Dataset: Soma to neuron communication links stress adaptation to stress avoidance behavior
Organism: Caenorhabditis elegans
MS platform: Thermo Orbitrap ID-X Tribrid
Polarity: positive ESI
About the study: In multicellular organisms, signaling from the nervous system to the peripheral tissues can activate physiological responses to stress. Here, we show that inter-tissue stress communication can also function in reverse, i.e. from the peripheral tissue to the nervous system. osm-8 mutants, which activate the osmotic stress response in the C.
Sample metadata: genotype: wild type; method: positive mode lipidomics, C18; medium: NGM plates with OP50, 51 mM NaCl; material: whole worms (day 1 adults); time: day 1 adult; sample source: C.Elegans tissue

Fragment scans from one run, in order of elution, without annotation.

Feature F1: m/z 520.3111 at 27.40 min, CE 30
MZ         rel. int.
59.060     1000
64.444     961
82.656     811
97.064     975
165.775    881

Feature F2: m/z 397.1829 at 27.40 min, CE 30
MZ         rel. int.
70.607     855
74.329     722
110.716    718
209.078    1000

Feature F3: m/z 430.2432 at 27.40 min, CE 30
MZ         rel. int.
73.930     455
88.112     1000
102.128    486
255.763    495
298.041    555

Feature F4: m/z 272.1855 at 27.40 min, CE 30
MZ         rel. int.
53.040     475
111.044    1000
167.107    766
237.116    445

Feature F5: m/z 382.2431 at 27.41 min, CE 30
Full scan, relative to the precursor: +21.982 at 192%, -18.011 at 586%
MZ         rel. int.
67.958     983
68.072     956
71.479     941
73.386     961
75.314     975
83.428     906
372.630    1000

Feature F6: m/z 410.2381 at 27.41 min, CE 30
MZ         rel. int.
51.723     822
79.564     727
88.112     1000
91.141     728
97.065     925

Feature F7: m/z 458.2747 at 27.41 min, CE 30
MZ         rel. int.
74.097     501
77.103     489
88.112     1000
358.784    553

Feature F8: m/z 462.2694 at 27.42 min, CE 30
MZ         rel. int.
59.060     471
88.111     1000
97.065     904
102.128    931
123.080    521
134.044    458
197.028    451
301.829    408
344.120    393
383.452    478

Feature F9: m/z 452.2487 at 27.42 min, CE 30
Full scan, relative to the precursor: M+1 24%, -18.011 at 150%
MZ         rel. int.
79.032     912
330.247    922
339.885    874
405.468    1000

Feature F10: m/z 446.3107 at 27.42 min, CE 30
MZ         rel. int.
59.060     515
69.725     240
74.453     262
88.112     1000
148.845    298
195.510    298

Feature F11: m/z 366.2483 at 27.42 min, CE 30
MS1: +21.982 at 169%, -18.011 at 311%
MZ         rel. int.
58.486     857
149.936    823
222.216    1000
259.256    818

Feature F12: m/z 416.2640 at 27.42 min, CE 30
MZ         rel. int.
88.112     1000
102.128    409
135.145    394
157.084    583
179.135    389
197.041    386
290.304    470

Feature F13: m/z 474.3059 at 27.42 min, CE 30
MZ         rel. int.
59.060     629
86.053     468
88.112     1000
176.866    436
220.791    494
234.840    445
235.039    453

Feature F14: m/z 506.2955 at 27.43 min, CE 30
MZ         rel. int.
75.949     251
88.112     1000
97.064     297
99.044     402
123.081    333
175.187    264
250.286    260
320.865    261
389.900    288
402.246    276

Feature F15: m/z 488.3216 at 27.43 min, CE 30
MZ         rel. int.
59.060     839
88.112     1000
95.049     705
102.128    658
240.928    574
418.466    545

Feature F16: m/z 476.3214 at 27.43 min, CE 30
MZ         rel. int.
81.967     629
88.112     859
99.044     1000
123.080    763
169.086    819

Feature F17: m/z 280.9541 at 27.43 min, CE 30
MZ         rel. int.
50.234     157
51.872     152
69.294     154
104.992    1000
123.080    189

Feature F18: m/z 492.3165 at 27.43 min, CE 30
MZ         rel. int.
55.983     740
97.064     1000
103.029    660
139.024    785
308.862    672
402.158    687
448.830    832

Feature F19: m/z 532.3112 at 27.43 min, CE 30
MZ         rel. int.
65.865     519
66.338     514
76.610     573
79.673     539
88.112     1000
162.703    608
275.562    576

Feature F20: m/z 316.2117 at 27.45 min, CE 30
MZ         rel. int.
69.416     754
97.065     848
141.795    774
181.437    1000
316.216    828

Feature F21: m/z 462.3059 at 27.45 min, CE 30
MZ         rel. int.
59.060     484
88.112     1000
99.044     515
102.128    608
139.000    458
298.887    362
443.486    396
449.522    393

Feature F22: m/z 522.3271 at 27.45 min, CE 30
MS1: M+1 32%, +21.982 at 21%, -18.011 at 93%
MZ         rel. int.
87.099     430
88.112     600
97.065     553
99.044     1000
109.936    467
157.089    545
324.020    418

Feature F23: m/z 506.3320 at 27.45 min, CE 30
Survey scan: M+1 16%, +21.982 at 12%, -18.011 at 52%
MZ         rel. int.
88.112     1000
97.065     711
99.044     552
294.736    303
404.344    314

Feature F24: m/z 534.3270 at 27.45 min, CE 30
MZ         rel. int.
102.129    1000
132.020    899
167.961    918
242.052    850
370.378    954

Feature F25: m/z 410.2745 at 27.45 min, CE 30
MZ         rel. int.
60.507     707
68.379     881
96.424     685
97.065     1000
118.788    685
195.456    785
238.633    870
288.504    893

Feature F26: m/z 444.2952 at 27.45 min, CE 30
MZ         rel. int.
62.984     374
88.112     1000
99.104     431
112.093    378
123.080    471
217.088    365
277.803    388
333.017    375
393.246    451

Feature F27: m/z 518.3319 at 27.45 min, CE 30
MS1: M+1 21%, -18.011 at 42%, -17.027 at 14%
MZ         rel. int.
88.112     1000
134.920    739
141.336    774

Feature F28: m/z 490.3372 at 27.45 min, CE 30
MZ         rel. int.
59.060     461
88.112     1000
99.044     325
114.125    287
118.103    286

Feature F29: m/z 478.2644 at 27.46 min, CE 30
MZ         rel. int.
74.097     742
88.112     739
97.065     975
99.043     842
100.057    589
109.065    634
113.060    1000
121.102    636
176.958    666
252.010    545

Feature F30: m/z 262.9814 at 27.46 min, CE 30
MZ         rel. int.
59.933     212
68.843     221
73.699     229
86.260     219
94.727     215
104.770    192
104.992    1000
132.138    325

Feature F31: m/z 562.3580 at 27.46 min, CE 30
MZ         rel. int.
78.877     499
88.112     1000
183.118    613
301.765    624

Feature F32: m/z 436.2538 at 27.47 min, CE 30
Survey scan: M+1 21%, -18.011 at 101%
MZ         rel. int.
66.759     884
98.649     914
108.327    827
117.560    792
136.880    843
140.150    857
152.485    1000

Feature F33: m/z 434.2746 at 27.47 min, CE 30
MZ         rel. int.
59.060     572
74.096     1000
88.020     451
88.112     862
97.064     550
157.087    419
169.087    481
317.987    434
377.196    423

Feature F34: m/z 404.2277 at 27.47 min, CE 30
MZ         rel. int.
86.063     307
88.112     1000
97.065     344
99.044     349
102.127    388
132.131    268

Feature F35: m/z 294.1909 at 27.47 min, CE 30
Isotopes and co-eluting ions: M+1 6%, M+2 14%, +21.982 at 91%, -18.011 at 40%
MZ         rel. int.
68.262     967
95.074     816
110.409    898
132.215    1000
189.205    841

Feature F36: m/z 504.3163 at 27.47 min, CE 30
MZ         rel. int.
59.060     555
88.112     1000
111.081    397
148.176    404

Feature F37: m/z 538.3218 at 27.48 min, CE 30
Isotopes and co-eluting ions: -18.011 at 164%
MZ         rel. int.
70.607     835
229.080    1000

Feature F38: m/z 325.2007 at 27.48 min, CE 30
MZ         rel. int.
123.081    1000
184.794    650
265.783    734

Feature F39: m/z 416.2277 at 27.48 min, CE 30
MZ         rel. int.
88.112     1000
107.789    353
143.824    350
191.591    369
292.792    348

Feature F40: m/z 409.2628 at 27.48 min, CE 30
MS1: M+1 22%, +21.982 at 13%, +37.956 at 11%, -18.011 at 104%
MZ         rel. int.
50.864     763
53.355     850
99.573     738
101.060    958
118.889    1000

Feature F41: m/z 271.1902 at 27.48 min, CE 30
MZ         rel. int.
69.361     679
80.482     805
120.846    702
141.908    672
154.448    606
167.107    1000

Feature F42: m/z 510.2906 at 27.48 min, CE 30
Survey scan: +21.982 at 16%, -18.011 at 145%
MZ         rel. int.
56.962     829
57.856     830
118.521    938
424.015    1000

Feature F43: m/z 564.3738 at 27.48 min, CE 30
MZ         rel. int.
65.200     487
69.085     580
69.260     521
74.679     532
88.112     1000
120.943    570
127.628    575
181.242    501
413.640    585

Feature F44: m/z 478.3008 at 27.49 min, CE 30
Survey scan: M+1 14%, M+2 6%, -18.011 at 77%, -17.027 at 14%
MZ         rel. int.
51.073     685
59.060     1000
87.987     584
97.065     812
281.888    669
417.215    651

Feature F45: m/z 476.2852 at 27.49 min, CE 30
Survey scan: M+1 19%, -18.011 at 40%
MZ         rel. int.
74.097     801
77.988     707
88.112     1000
141.923    761
387.650    830

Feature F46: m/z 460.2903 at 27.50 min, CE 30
MZ         rel. int.
88.112     1000
102.128    552
119.086    802
148.817    509
265.926    497
307.762    490

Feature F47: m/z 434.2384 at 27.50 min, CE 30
MZ         rel. int.
59.061     668
71.003     453
74.096     792
88.111     1000
88.861     396
91.961     378
99.044     708
101.060    540
115.075    401
239.904    458

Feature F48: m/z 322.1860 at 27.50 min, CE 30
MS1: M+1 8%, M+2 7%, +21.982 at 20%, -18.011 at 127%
MZ         rel. int.
89.070     905
92.052     922
111.080    925
217.050    912
288.344    1000

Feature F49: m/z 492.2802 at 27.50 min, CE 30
MZ         rel. int.
59.060     1000
88.111     595
234.013    608
290.179    566
437.219    527

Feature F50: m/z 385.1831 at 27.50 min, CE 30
MZ         rel. int.
59.060     914
88.112     1000
97.065     817
123.042    969
245.881    684
328.756    705
343.301    706

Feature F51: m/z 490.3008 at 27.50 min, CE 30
MZ         rel. int.
59.005     434
59.060     720
70.976     386
88.112     1000
123.080    596
125.987    387
223.163    355
395.701    427
445.894    399
449.751    401

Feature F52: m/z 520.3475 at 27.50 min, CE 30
MZ         rel. int.
59.060     510
61.015     433
88.112     1000
121.136    513
384.037    675
459.162    475

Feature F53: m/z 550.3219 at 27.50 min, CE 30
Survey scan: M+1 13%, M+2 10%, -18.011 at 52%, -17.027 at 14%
MZ         rel. int.
59.061     1000
60.394     946
97.817     822
171.529    852
222.257    922
363.799    953

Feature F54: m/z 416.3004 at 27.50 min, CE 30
MZ         rel. int.
74.097     444
88.112     1000
291.771    330
296.055    336

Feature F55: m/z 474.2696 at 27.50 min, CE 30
MZ         rel. int.
76.218     354
88.112     1000
131.972    413
164.220    347

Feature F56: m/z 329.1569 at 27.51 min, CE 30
MZ         rel. int.
85.091     741
123.080    741
228.849    692
329.158    1000

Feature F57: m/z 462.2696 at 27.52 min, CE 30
MZ         rel. int.
59.060     497
88.112     1000
99.044     474
102.128    468
109.867    394

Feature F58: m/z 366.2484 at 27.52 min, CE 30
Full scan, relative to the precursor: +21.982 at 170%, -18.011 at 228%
MZ         rel. int.
68.006     871
68.015     831
85.959     854
87.086     904
105.993    839
124.045    841
152.829    819
156.125    798
166.113    804
170.929    951
203.881    993
206.160    1000
217.895    865
219.005    904
244.045    878
249.753    868
257.069    890
291.068    884
312.031    922
313.047    947
360.367    877
360.879    824

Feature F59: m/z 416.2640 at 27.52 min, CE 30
MZ         rel. int.
57.041     399
57.045     356
59.060     417
88.112     1000
97.065     401
118.961    322
119.085    340

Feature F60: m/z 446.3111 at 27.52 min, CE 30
MZ         rel. int.
60.162     334
88.112     1000
92.711     368
102.128    352
123.080    390
157.561    414

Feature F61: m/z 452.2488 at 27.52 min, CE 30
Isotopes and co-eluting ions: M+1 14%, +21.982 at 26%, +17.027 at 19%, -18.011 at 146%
MZ         rel. int.
52.423     883
58.750     884
61.444     883
75.870     766
121.792    802
136.089    1000
176.261    951
405.084    970

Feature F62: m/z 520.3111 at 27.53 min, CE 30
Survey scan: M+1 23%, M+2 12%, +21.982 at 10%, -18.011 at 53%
MZ         rel. int.
59.060     909
88.112     905
91.127     550
97.065     1000
99.043     637

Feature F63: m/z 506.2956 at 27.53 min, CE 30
MZ         rel. int.
88.112     1000
99.044     644
103.014    552
115.016    585
493.754    610
